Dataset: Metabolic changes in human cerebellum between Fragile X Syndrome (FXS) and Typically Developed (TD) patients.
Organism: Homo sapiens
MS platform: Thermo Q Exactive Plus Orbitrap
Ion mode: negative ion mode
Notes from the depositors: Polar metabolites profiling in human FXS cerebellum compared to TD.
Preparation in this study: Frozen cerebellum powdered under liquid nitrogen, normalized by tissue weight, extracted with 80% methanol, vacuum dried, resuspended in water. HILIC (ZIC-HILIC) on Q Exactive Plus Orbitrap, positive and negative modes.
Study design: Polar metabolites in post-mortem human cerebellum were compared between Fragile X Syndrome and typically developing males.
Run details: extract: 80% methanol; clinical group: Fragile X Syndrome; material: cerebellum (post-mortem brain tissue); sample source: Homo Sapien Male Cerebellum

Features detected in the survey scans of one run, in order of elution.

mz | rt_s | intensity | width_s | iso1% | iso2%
278.116 | 305 | 2.0e4 | 6 | - | -
253.121 | 305 | 1.9e4 | 6 | - | -
281.115 | 305 | 1.8e4 | 4 | - | -
115.050 | 305 | 1.7e4 | 7 | - | -
293.052 | 306 | 1.8e5 | 11 | - | -
134.022 | 307 | 1.8e5 | 15 | - | -
346.119 | 307 | 9.1e4 | 13 | - | -
197.005 | 307 | 7.6e4 | 19 | - | -
172.986 | 307 | 7.1e4 | 17 | - | -
235.956 | 307 | 6.3e4 | 9 | - | -
208.951 | 307 | 3.8e4 | 15 | - | -
309.026 | 307 | 3.2e4 | 9 | - | -
218.969 | 307 | 3.1e4 | 39 | - | -
326.990 | 307 | 2.2e4 | 11 | - | -
160.892 | 308 | 9.5e4 | 51 | - | -
120.065 | 308 | 9.3e4 | 31 | - | -
160.061 | 308 | 7.9e4 | 16 | - | -
315.034 | 308 | 5.3e4 | 12 | 8 | -
232.962 | 308 | 4.2e4 | 12 | - | -
169.123 | 308 | 3.6e4 | 32 | - | -
219.001 | 308 | 3.2e4 | 12 | - | -
236.955 | 308 | 3.1e4 | 6 | - | -
212.979 | 308 | 2.9e4 | 17 | - | -
410.162 | 308 | 2.5e4 | 63 | - | -
294.056 | 308 | 2.3e4 | 12 | - | -
296.931 | 308 | 1.8e4 | 19 | - | -
319.934 | 308 | 1.8e4 | 9 | - | -
256.846 | 310 | 4.1e4 | 23 | - | -
290.923 | 310 | 2.9e4 | 10 | - | -
116.931 | 310 | 2.7e4 | 12 | - | -
200.173 | 310 | 2.3e4 | 12 | - | -
219.013 | 310 | 1.8e4 | 6 | - | -
82.028 | 311 | 1.7e5 | 13 | - | -
115.039 | 311 | 1.0e5 | 255 | - | -
111.055 | 311 | 9.0e4 | 15 | - | -
108.019 | 311 | 7.8e4 | 13 | - | -
97.039 | 311 | 5.9e4 | 15 | - | -
96.055 | 311 | 3.7e4 | 6 | - | -
122.024 | 311 | 2.5e4 | 9 | - | -
116.034 | 311 | 2.3e4 | 13 | - | -
